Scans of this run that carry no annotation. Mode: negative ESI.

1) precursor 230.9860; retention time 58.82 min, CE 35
186.980 = 100, 213.003 = 54, 185.027 = 50, 181.020 = 49, 147.063 = 35, 203.027 = 32, 216.202 = 20, 171.086 = 19, 191.042 = 9, 189.244 = 9
202.029 = 8, 220.144 = 8, 175.160 = 7, 160.026 = 6, 211.145 = 5

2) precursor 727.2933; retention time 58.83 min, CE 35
309.179 = 100, 709.392 = 95, 683.335 = 69, 382.137 = 25, 639.399 = 18, 631.516 = 17, 587.331 = 16, 469.401 = 16, 628.308 = 15, 487.433 = 15
697.487 = 14, 681.895 = 12, 692.272 = 12, 373.360 = 9, 647.020 = 9, 609.514 = 9, 459.500 = 9, 390.054 = 9, 573.262 = 8, 680.790 = 8
517.341 = 8, 365.228 = 8, 563.143 = 7, 564.558 = 7, 308.192 = 7, 307.199 = 7, 637.461 = 7, 541.398 = 7

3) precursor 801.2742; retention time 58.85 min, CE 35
509.216 = 100, 783.276 = 85, 491.155 = 58, 543.278 = 44, 508.242 = 40, 379.254 = 36, 782.318 = 34, 457.306 = 22, 671.276 = 21, 767.413 = 18
257.106 = 17, 749.402 = 16, 490.221 = 15, 475.240 = 14, 327.118 = 14, 525.255 = 13, 291.115 = 13, 647.244 = 13, 757.410 = 12, 542.234 = 11
413.299 = 10, 421.237 = 10, 309.183 = 9, 447.338 = 9, 369.196 = 9, 439.157 = 8, 766.465 = 8, 378.233 = 8

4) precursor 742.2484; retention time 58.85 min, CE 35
624.342 = 100, 642.324 = 90, 724.188 = 57, 641.405 = 48, 309.313 = 36, 698.376 = 30, 406.241 = 30, 568.254 = 29, 680.335 = 28, 697.396 = 23
579.937 = 19, 623.171 = 18, 310.285 = 14, 328.256 = 12, 723.175 = 11, 706.443 = 11, 682.126 = 9, 431.993 = 8, 450.239 = 8, 414.365 = 7
679.489 = 7, 606.386 = 7, 362.248 = 7, 710.407 = 6, 535.363 = 6, 566.281 = 6, 388.175 = 6, 618.143 = 5

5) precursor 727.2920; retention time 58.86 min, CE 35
709.301 = 100, 309.077 = 81, 683.298 = 80, 637.284 = 42, 588.898 = 31, 451.458 = 30, 682.559 = 26, 541.436 = 26, 549.400 = 25, 275.137 = 22
564.293 = 22, 513.260 = 22, 681.461 = 22, 649.212 = 21, 468.701 = 21, 305.190 = 20, 598.274 = 20, 667.260 = 17, 669.254 = 17, 395.377 = 16
680.653 = 16, 584.650 = 15, 407.182 = 14, 631.584 = 14, 511.411 = 14, 693.978 = 14, 402.378 = 14, 425.122 = 13

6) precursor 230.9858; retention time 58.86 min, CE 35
187.054 = 100, 213.025 = 97, 185.005 = 59, 203.112 = 36, 69.069 = 29, 215.001 = 20, 191.170 = 18, 169.153 = 18, 181.084 = 18, 210.148 = 11
167.032 = 11, 195.119 = 9, 151.039 = 9, 170.904 = 8, 204.142 = 6, 129.889 = 6, 147.068 = 5, 102.986 = 5, 117.063 = 4

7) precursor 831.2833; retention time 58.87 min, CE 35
787.448 = 100, 799.344 = 77, 813.215 = 44, 509.350 = 33, 508.529 = 20, 812.239 = 13, 794.332 = 13, 457.175 = 13, 669.137 = 10, 474.996 = 10
701.376 = 9, 491.246 = 9, 257.071 = 8, 779.148 = 8, 379.148 = 6, 706.276 = 6, 755.367 = 6, 780.137 = 5, 413.197 = 5, 681.394 = 5
715.522 = 5, 800.328 = 5, 775.069 = 4, 496.830 = 4

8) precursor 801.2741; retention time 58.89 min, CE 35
509.270 = 100, 783.297 = 65, 491.195 = 59, 543.331 = 37, 379.187 = 33, 508.130 = 27, 749.403 = 21, 782.307 = 19, 475.256 = 16, 767.362 = 15
447.227 = 13, 257.045 = 12, 671.396 = 12, 490.186 = 11, 457.262 = 11, 757.363 = 10, 309.170 = 10, 766.533 = 9, 291.110 = 9, 542.206 = 9
378.321 = 9, 525.202 = 9, 327.239 = 9, 647.238 = 9, 541.138 = 8, 413.358 = 8, 705.240 = 7, 456.339 = 6

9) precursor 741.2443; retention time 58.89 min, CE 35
641.327 = 100, 623.308 = 69, 723.268 = 69, 567.387 = 49, 309.202 = 37, 697.278 = 21, 705.312 = 20, 565.330 = 14, 679.296 = 13, 413.270 = 11
579.353 = 10, 257.161 = 8, 605.321 = 7, 275.125 = 7, 681.253 = 6, 625.382 = 5, 661.309 = 4, 640.618 = 4

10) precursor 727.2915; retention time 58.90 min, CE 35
709.090 = 100, 683.427 = 81, 309.129 = 79, 407.275 = 28, 529.254 = 28, 691.706 = 27, 704.982 = 27, 469.173 = 25, 639.201 = 24, 373.361 = 24
565.431 = 23, 451.340 = 20, 447.375 = 18, 681.017 = 18, 645.948 = 14, 623.094 = 13, 669.066 = 13, 664.884 = 12, 425.273 = 12, 624.791 = 12
401.479 = 11, 433.364 = 11, 381.059 = 11, 679.891 = 11, 682.360 = 11, 378.342 = 10, 275.261 = 10, 509.536 = 10

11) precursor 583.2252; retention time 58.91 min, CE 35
309.119 = 100, 274.991 = 51, 307.216 = 41, 565.252 = 25, 257.142 = 25, 255.147 = 23, 564.607 = 12, 213.100 = 9, 291.146 = 8, 272.988 = 8
453.884 = 7, 535.365 = 6, 181.075 = 6, 306.297 = 6, 469.410 = 6, 539.515 = 5, 285.177 = 5, 431.173 = 5, 493.067 = 5, 430.236 = 4
195.002 = 4

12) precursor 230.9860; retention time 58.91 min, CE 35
213.087 = 100, 184.820 = 60, 203.230 = 55, 181.006 = 27, 187.178 = 26, 215.986 = 22, 168.872 = 19, 143.143 = 19, 194.986 = 13, 147.114 = 13
170.961 = 12, 126.056 = 12, 150.917 = 10, 212.016 = 10, 106.896 = 10, 190.854 = 10, 173.798 = 8, 93.884 = 8, 69.037 = 8, 118.934 = 7
157.139 = 5

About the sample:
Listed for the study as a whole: Petroselinum crispum, blank sample
Mass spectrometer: LTQ-FT (Thermo Fisher Scientific)
This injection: treatment: cultivation shelf grown, 15N labeled; tissue: root; organism: Petroselinum crispum; cultivar: Paramount
Data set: LC-MS analysis of parsley
